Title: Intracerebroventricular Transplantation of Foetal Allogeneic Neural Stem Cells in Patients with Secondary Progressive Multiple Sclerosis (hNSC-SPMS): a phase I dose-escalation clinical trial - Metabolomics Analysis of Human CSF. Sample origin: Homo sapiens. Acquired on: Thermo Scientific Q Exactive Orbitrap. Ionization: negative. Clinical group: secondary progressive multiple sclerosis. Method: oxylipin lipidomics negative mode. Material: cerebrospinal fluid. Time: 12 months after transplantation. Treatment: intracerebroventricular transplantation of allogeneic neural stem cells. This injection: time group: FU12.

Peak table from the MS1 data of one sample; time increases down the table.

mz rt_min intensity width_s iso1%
453.0366 5.10 2.8e5 3 18
539.0934 5.10 2.2e5 3 43
347.0112 5.10 2.0e5 3 22
232.9244 5.10 1.8e5 3 -
671.1002 5.10 1.8e5 3 60
602.0892 5.10 1.6e5 4 47
525.0770 5.10 1.6e5 3 25
465.0560 5.10 1.3e5 3 31
699.0765 5.10 1.2e5 4 55
659.0273 5.10 1.1e5 4 -
667.0483 5.10 1.1e5 3 60
507.0020 5.10 1.1e5 3 41
653.0864 5.10 9.6e4 3 51
731.0668 5.10 9.4e4 3 71
491.0904 5.10 9.0e4 3 38
561.0569 5.10 7.4e4 3 35
393.0168 5.10 6.8e4 3 -
643.1413 5.10 6.7e4 3 49
527.0207 5.10 5.4e4 2 26
564.3448 5.10 5.1e4 2 -
641.0166 5.10 4.8e4 3 52
589.0703 5.10 4.6e4 3 40
581.0478 5.10 4.5e4 4 -
539.0125 5.10 3.4e4 3 -
643.0581 5.10 3.2e4 3 65
582.0495 5.10 2.8e4 4 -
533.0052 5.10 2.6e4 3 -
389.0585 5.10 2.6e4 3 -
639.1273 5.10 2.5e4 5 56
615.1098 5.10 2.3e4 4 -
469.0515 5.10 2.3e4 2 -
563.0360 5.10 2.2e4 3 -
509.0110 5.11 2.8e5 3 43
645.0661 5.11 1.7e5 3 52
350.9697 5.11 1.5e5 3 22
418.9590 5.11 1.4e5 3 32
478.2939 5.11 1.2e5 3 28
274.9718 5.11 1.2e5 3 -
240.0636 5.11 1.0e5 4 -
305.9635 5.11 8.9e4 3 -
233.9240 5.11 3.5e4 3 -
317.0187 5.11 3.0e4 3 -
624.1082 5.11 2.5e4 3 -
635.0372 5.12 1.9e5 3 55
701.4275 5.12 1.1e5 2 43
306.9610 5.12 6.2e4 3 -
448.0452 5.12 3.3e4 1 -
490.9982 5.12 2.7e4 2 -
576.9966 5.12 2.7e4 3 -
689.0925 5.12 2.7e4 3 58
671.2679 5.12 3.0e5 3 40
315.0580 5.12 1.7e5 3 -
647.1095 5.12 1.3e5 3 52
623.1261 5.12 6.7e4 5 37
725.3229 5.12 6.0e4 3 47
660.0279 5.12 5.9e4 4 -
691.3984 5.12 4.9e4 2 -
661.0255 5.12 4.6e4 4 -
611.1328 5.12 4.0e4 3 50
701.1646 5.12 3.6e4 3 -
698.2866 5.12 3.4e4 2 -
316.0572 5.12 3.2e4 3 -
638.1260 5.12 2.7e4 3 -
525.0420 5.12 2.6e4 9 53
299.0505 5.13 2.2e4 3 -
554.3464 5.14 4.1e4 3 -
351.2212 5.14 3.1e4 3 -
333.1381 5.15 8.4e4 2 -
369.1411 5.15 7.1e4 3 27
581.2409 5.15 3.9e4 3 -
415.1467 5.15 3.4e4 3 -
583.0285 5.15 2.4e4 5 -
363.2214 5.15 1.0e5 3 19
524.3358 5.15 6.4e4 2 24
605.2385 5.15 5.9e4 3 38
257.2123 5.15 2.3e4 4 -
613.0756 5.16 7.2e4 4 43
224.0322 5.17 4.5e4 5 -
434.3044 5.17 2.4e4 5 -
297.2436 5.17 8.4e4 4 24
375.0247 5.17 6.7e4 4 -
357.0141 5.18 3.2e5 3 29
431.1234 5.18 4.6e4 7 42
553.0366 5.18 3.1e4 4 43
573.0908 5.19 4.8e4 2 -
477.3701 5.19 3.4e4 3 -
102.9554 5.19 2.9e4 20 -
597.0813 5.19 2.0e5 3 52
271.2281 5.19 1.0e5 3 21
643.0867 5.19 7.2e4 3 52
299.2592 5.19 6.4e4 3 -
526.3517 5.19 4.7e4 3 31
633.0580 5.19 3.1e4 3 55
559.0389 5.20 7.1e4 3 45
433.0114 5.20 4.8e4 3 -
569.0676 5.20 4.7e4 2 -
531.3176 5.21 5.0e4 3 33
733.1373 5.22 1.3e5 3 63
554.3465 5.22 5.0e4 3 35
321.2107 5.23 1.0e5 3 15
723.1082 5.23 3.9e4 2 57
387.0610 5.24 3.4e5 2 29
372.0659 5.25 3.2e5 6 -
373.0631 5.25 1.9e5 6 22
573.0905 5.25 9.9e4 2 40
300.0256 5.26 2.4e5 6 -
436.2835 5.26 3.8e4 2 -
520.1036 5.26 4.3e4 2 -
685.4167 5.26 4.2e4 2 -
599.0595 5.27 7.6e4 1 -
140.0705 5.27 1.5e5 6 -
301.0232 5.28 1.9e5 5 -
378.2763 5.28 1.4e5 6 -
139.0058 5.28 1.3e5 1 -
150.9877 5.28 2.3e5 2 -
223.6772 5.28 2.2e5 3 -
240.6653 5.28 1.8e5 3 -
598.1297 5.28 1.6e5 3 -
192.9804 5.28 1.3e5 3 -
301.0054 5.28 1.2e5 3 -
507.0307 5.28 1.2e5 3 -
206.9960 5.29 3.4e5 3 -
100.9322 5.29 3.3e5 6 -
221.0485 5.29 2.4e5 3 -
301.0411 5.29 2.4e5 3 -
239.6699 5.29 2.2e5 3 -
167.0191 5.29 2.1e5 3 -
164.8177 5.29 1.9e5 3 -
639.1824 5.29 1.8e5 3 -
133.0677 5.29 1.8e5 1 -
224.6714 5.29 1.7e5 3 -
281.0146 5.29 1.7e5 2 -
242.0387 5.29 1.5e5 3 -
391.0735 5.29 1.3e5 6 -
475.3644 5.29 1.2e5 3 -
158.9775 5.29 1.2e5 4 -
387.0970 5.29 9.0e4 4 -
243.0353 5.30 1.2e5 3 -
136.0467 5.31 3.1e5 3 -
553.1099 5.31 1.9e5 3 50
103.0387 5.31 1.2e5 11 -
467.0530 5.31 7.1e4 3 -
391.0191 5.31 2.3e5 2 -
449.3119 5.31 1.9e5 3 -
568.0893 5.31 1.5e5 4 -
117.0544 5.31 1.4e5 33 -
433.0662 5.31 1.1e5 2 -
599.1146 5.31 1.1e5 2 -
120.0553 5.31 8.2e4 2 -
121.0394 5.31 5.4e4 3 -
509.0640 5.32 3.1e5 3 47
241.4475 5.32 1.3e5 1 -
569.0866 5.32 1.0e5 4 -
171.0266 5.32 8.2e4 5 -
582.6056 5.32 7.7e4 2 -
148.8182 5.32 4.1e4 2 -
575.0707 5.32 1.2e5 2 57
531.0462 5.32 1.1e5 2 -
164.8203 5.32 8.5e4 2 -
567.0885 5.33 3.3e5 3 -
377.0035 5.33 1.2e5 2 -
655.1595 5.33 1.2e5 24 67
495.0487 5.33 1.2e5 2 -
595.1009 5.33 1.0e5 3 -
297.2439 5.33 9.1e4 3 -
587.1372 5.33 4.6e4 1 -
156.8938 5.33 4.1e4 9 -
154.0863 5.33 3.9e4 17 -
157.0973 5.33 2.9e4 14 -
433.0111 5.34 8.8e4 3 -
150.0662 5.34 7.1e4 17 -
596.1021 5.34 6.5e4 2 -
299.2586 5.34 6.1e4 3 -
146.9820 5.34 5.5e4 15 -
160.8917 5.34 4.3e4 7 -
425.0535 5.34 3.9e4 2 -
233.0278 5.34 3.6e4 2 -
171.0654 5.34 3.3e4 2 -
218.9821 5.34 3.2e4 3 -
649.0887 5.34 7.3e4 2 -
451.0228 5.34 5.8e4 2 -
121.0282 5.34 5.2e4 18 -
151.0502 5.34 4.6e4 17 -
730.1794 5.34 4.0e4 6 -
153.0659 5.34 3.3e4 3 -
149.0710 5.34 3.3e4 17 -
133.0396 5.34 3.0e4 16 -
169.0973 5.34 2.4e4 16 -
606.3781 5.34 2.3e4 2 -
302.0226 5.35 3.8e4 2 -
307.0468 5.35 3.0e4 2 -
187.1333 5.35 2.6e4 6 -
277.2176 5.35 2.6e4 4 -
300.0253 5.35 3.3e5 3 -
301.0232 5.35 2.4e5 3 -
607.4698 5.35 8.5e4 2 40
599.3209 5.35 5.8e4 3 -
155.0816 5.35 3.5e4 14 -
102.9554 5.35 3.3e4 17 -
151.0126 5.35 2.8e4 3 -
